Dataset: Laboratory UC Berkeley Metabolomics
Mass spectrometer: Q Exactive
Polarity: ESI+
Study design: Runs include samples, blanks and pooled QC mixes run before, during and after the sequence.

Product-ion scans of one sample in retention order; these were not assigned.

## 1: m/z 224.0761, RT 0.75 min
```text
73.0287   9
113.9639   6
116.9664   20
142.9821   60
144.9614   16
144.9976   17
155.9747   14
156.9827   7
156.9975   7
171.0132   66
172.9523   8
172.9925   9
173.0288   8
199.0448   80
200.9726   7
201.0244   11
201.0605   100
202.0609   11
```

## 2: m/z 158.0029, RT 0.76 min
```text
55.9349   5
72.0811   4
72.9374   7
76.9281   4
78.9972   20
90.9476   7
97.0077   40
97.0648   5
106.9921   100
111.9685   5
113.9639   40
117.9905   7
125.0028   99
128.9511   12
131.0818   7
131.1182   4
131.9746   11
158.0028   5
```

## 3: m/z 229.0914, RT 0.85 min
```text
113.9639   27
116.9666   15
128.9509   38
131.9747   9
141.9588   27
142.9821   33
144.9615   8
144.9979   14
146.9619   13
155.9749   8
159.9693   11
171.0131   42
197.0293   11
199.0449   63
200.9728   8
201.0244   7
201.0605   100
203.0163   7
```

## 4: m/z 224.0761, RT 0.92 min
```text
116.9663   18
130.9821   4
142.9821   58
143.9819   6
144.9977   16
155.9750   6
156.9975   10
171.0132   54
173.0289   9
197.0292   4
199.0449   74
200.0473   6
200.0644   5
200.9727   4
201.0243   4
201.0605   100
202.0617   9
203.0574   4
```

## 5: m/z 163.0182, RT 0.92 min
```text
62.9822   6
78.9972   36
84.9598   16
87.0441   4
89.9638   5
90.9476   6
97.0077   100
100.9672   5
106.9921   70
115.9543   8
117.0546   3
117.9589   14
118.9674   5
119.9755   3
125.0028   57
135.0076   4
135.9692   4
152.9979   3
```

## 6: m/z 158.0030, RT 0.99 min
```text
55.9349   13
56.9427   6
72.0811   6
72.9374   16
78.9972   19
90.9477   8
90.9766   9
97.0077   38
106.9921   100
107.9505   6
111.9685   9
113.9639   90
125.0028   82
128.9511   23
131.9746   21
135.9458   9
141.9588   8
146.9614   5
```

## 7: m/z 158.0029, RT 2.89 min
```text
55.9349   60
70.9581   7
72.9374   17
78.9972   19
88.9685   12
90.9477   15
90.9766   15
97.0077   39
106.9920   100
107.9505   14
113.9638   27
125.0027   93
125.9611   9
128.9510   82
131.9745   7
135.9457   43
146.9615   21
153.9560   10
```

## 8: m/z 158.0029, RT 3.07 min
```text
55.9349   43
72.0810   7
72.9374   11
78.9972   26
88.9685   14
90.9477   13
90.9767   18
97.0077   39
106.9921   100
107.9505   16
113.9638   23
125.0028   97
125.9611   8
128.9510   70
131.9745   6
135.9457   33
146.9616   15
153.9560   13
```

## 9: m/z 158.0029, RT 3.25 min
```text
55.9349   43
72.0812   5
72.9374   12
78.9973   23
88.9685   14
90.9478   13
90.9767   23
97.0077   40
98.0967   5
106.9921   100
107.9505   14
113.9638   17
125.0028   97
125.9613   8
128.9510   75
135.9458   33
146.9616   17
153.9562   8
```

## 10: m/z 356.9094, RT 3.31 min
```text
70.0347   7
74.9130   7
90.9767   100
110.1121   7
220.9346   64
225.9776   7
261.3102   7
274.8599   8
288.9221   16
```

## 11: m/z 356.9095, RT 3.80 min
```text
64.9861   6
72.9683   6
90.9767   100
102.8859   6
134.9675   5
186.0553   5
188.7783   6
203.8748   6
220.9347   65
236.0096   7
243.1647   6
288.9214   30
306.9899   6
341.1050   6
```

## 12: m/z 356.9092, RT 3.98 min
```text
90.9766   100
220.9344   60
221.9389   6
235.9026   6
288.9226   28
```

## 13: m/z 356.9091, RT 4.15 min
```text
63.0104   4
64.9778   7
90.9766   100
109.1097   5
123.0193   6
158.8876   5
220.9347   68
258.8918   6
288.9218   22
310.6716   6
```

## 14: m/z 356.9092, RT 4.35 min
```text
64.9780   5
70.9483   5
86.9525   4
90.9767   100
120.0650   6
210.2575   6
218.0874   5
219.1035   7
220.9348   62
220.9452   9
248.1306   5
262.9177   5
265.7489   5
288.9217   25
309.3486   5
```

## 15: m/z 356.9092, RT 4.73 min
```text
88.0754   6
90.9767   100
91.8888   5
117.8533   4
120.9950   5
131.9677   7
152.0674   5
163.0999   5
178.9831   5
184.9796   5
199.7642   5
220.9347   59
275.9661   5
288.9224   31
```

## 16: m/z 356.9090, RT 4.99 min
```text
63.0719   4
90.9766   100
91.8886   7
111.1386   5
201.0322   5
220.9345   53
270.7750   5
288.9212   22
331.0665   6
```

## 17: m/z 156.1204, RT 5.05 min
```text
59.0315   3
75.0263   4
77.0419   8
87.0625   15
93.0367   8
97.0076   4
105.0732   100
106.0727   5
106.0765   4
106.9920   9
113.1075   3
115.0939   9
121.0681   4
125.0028   8
133.1046   26
```

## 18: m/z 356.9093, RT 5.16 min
```text
61.0025   4
64.9776   4
64.9838   4
71.0469   4
90.9767   100
91.8886   6
119.9897   4
220.9346   55
288.9218   19
301.0664   5
353.8671   4
```

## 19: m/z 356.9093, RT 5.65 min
```text
90.9767   100
91.8889   9
99.8749   5
174.0117   5
203.1184   5
220.9346   56
232.8589   5
240.0965   5
274.7322   5
288.9220   21
```

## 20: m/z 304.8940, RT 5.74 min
```text
73.0652   4
80.9481   3
90.9767   100
91.0542   10
91.8895   4
212.2377   5
236.9072   5
```

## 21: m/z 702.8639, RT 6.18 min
```text
56.9959   5
62.9415   7
77.0899   6
90.9767   65
103.0348   6
158.9640   66
185.8132   8
226.9516   100
362.9259   10
365.0158   7
390.3260   7
587.6672   8
630.5146   7
```

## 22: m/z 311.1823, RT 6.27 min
```text
57.0703   10
89.0598   4
90.9766   13
97.1013   4
98.9842   100
106.9508   5
107.9669   8
116.0531   17
132.8540   3
158.9641   7
172.1156   32
181.0837   3
184.8889   4
211.1101   6
268.2998   4
```

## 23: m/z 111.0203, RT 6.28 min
```text
70.0654   3
72.9374   4
77.9990   28
87.0041   100
88.0043   76
89.0020   35
96.0093   7
97.0096   23
98.0073   10
```

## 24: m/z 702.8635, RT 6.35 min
```text
80.0067   5
90.9767   51
108.8874   5
158.9641   63
197.8685   6
225.1703   6
226.9514   100
274.1384   6
306.9519   5
362.9267   12
372.9505   6
399.3677   6
417.2908   6
538.4036   6
641.8214   5
675.3498   5
```

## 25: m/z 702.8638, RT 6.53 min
```text
62.0406   4
90.1132   4
90.9767   56
124.1411   4
127.9265   4
147.0904   4
149.0600   4
157.1128   4
158.9642   55
226.9515   100
256.8113   5
271.7106   5
336.8033   4
362.9263   10
395.4599   4
447.6559   5
478.8619   6
654.1886   5
```

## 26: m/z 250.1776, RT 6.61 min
```text
59.0496   10
60.0774   6
87.0441   7
91.8882   9
98.9843   13
136.0108   7
182.8949   11
250.1778   100
```

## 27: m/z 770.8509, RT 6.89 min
```text
90.9766   49
113.9981   5
138.8985   6
144.9310   5
158.9641   47
184.1458   6
226.9514   100
247.2081   6
253.0588   5
275.8047   6
349.9834   6
362.9272   14
457.1701   5
522.6830   6
549.7783   6
675.7189   7
682.6215   6
761.4218   6
```

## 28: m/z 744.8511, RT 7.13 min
```text
64.9778   58
90.9766   10
158.9639   9
163.7970   5
169.8772   6
196.0263   6
200.9526   100
238.7615   6
263.1284   5
264.1416   8
272.7005   7
295.2810   9
324.9548   5
336.9268   11
347.8183   6
351.2858   5
368.8911   7
462.8367   6
```

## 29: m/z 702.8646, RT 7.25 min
```text
90.9766   62
158.9641   59
226.9514   100
294.9379   4
362.9261   12
```

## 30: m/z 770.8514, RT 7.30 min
```text
64.9652   4
68.0231   4
90.9766   54
149.1420   4
158.9641   56
172.1802   5
208.7551   5
226.9514   100
362.9268   15
391.0043   6
506.6536   5
530.8627   5
```

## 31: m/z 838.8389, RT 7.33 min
```text
90.9767   43
91.8879   6
105.9870   5
117.9647   4
147.0448   4
158.9640   52
226.9515   100
255.8359   5
304.7702   5
323.2639   4
335.3414   5
362.9264   11
510.9780   5
523.3101   6
566.4200   5
573.6948   5
670.4595   5
833.1295   7
```

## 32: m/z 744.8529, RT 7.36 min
```text
64.9777   58
90.9766   11
91.8893   13
103.9571   6
135.9866   6
158.9643   6
200.9527   100
333.9074   7
336.9272   24
380.9748   7
389.1376   7
479.3508   8
481.5305   9
518.1453   7
```

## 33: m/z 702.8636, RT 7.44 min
```text
90.9766   47
91.8873   6
91.8901   6
158.9640   60
226.9514   100
227.9549   3
254.9023   3
266.9012   3
294.9394   4
362.9269   13
```

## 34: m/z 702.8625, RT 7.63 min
```text
80.1118   4
90.9766   55
158.9640   59
226.9514   100
312.3491   4
362.9269   10
386.8201   4
440.0440   4
```

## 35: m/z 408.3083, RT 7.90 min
```text
81.0187   100
91.8894   4
94.0264   42
108.0420   12
122.0578   9
136.0737   9
150.0890   12
164.1048   11
178.1204   12
192.1362   10
206.1518   15
221.1750   19
222.1788   4
236.1620   7
248.1617   4
250.1777   85
251.1813   14
266.1725   26
```

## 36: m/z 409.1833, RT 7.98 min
```text
55.0547   4
57.0703   39
59.9907   20
81.0186   4
116.0530   62
117.0562   4
172.1154   100
173.1190   11
204.0877   18
```

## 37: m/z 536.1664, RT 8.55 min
```text
73.0470   19
91.0573   20
149.0449   36
150.0438   3
167.0554   35
221.0841   5
223.0636   5
225.0427   7
239.0949   8
281.0508   27
282.0506   6
283.0301   5
299.0615   100
300.0618   26
301.0582   7
344.9764   9
359.0281   6
415.0368   5
```

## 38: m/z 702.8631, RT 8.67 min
```text
90.9766   51
158.9640   55
226.9514   100
227.9554   3
294.9386   4
362.9260   11
```

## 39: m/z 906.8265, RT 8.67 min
```text
90.9766   50
158.9640   53
226.9514   100
227.9544   3
362.9256   10
430.9134   4
```

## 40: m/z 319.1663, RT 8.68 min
```text
64.9777   8
85.0561   3
90.9767   26
100.9986   4
166.0518   4
170.1076   4
179.8310   3
184.8891   46
198.7818   4
252.8764   5
289.8392   5
319.1665   100
```

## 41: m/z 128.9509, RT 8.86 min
```text
77.9989   27
86.0065   6
87.0041   100
96.0093   5
111.9685   4
113.9639   57
```

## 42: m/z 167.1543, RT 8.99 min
```text
84.9598   100
102.9703   12
125.9865   4
143.9971   3
167.1544   12
```

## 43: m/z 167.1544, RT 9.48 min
```text
84.9598   100
89.0598   8
102.9703   12
125.9865   4
128.0195   4
143.9969   4
167.1544   19
```
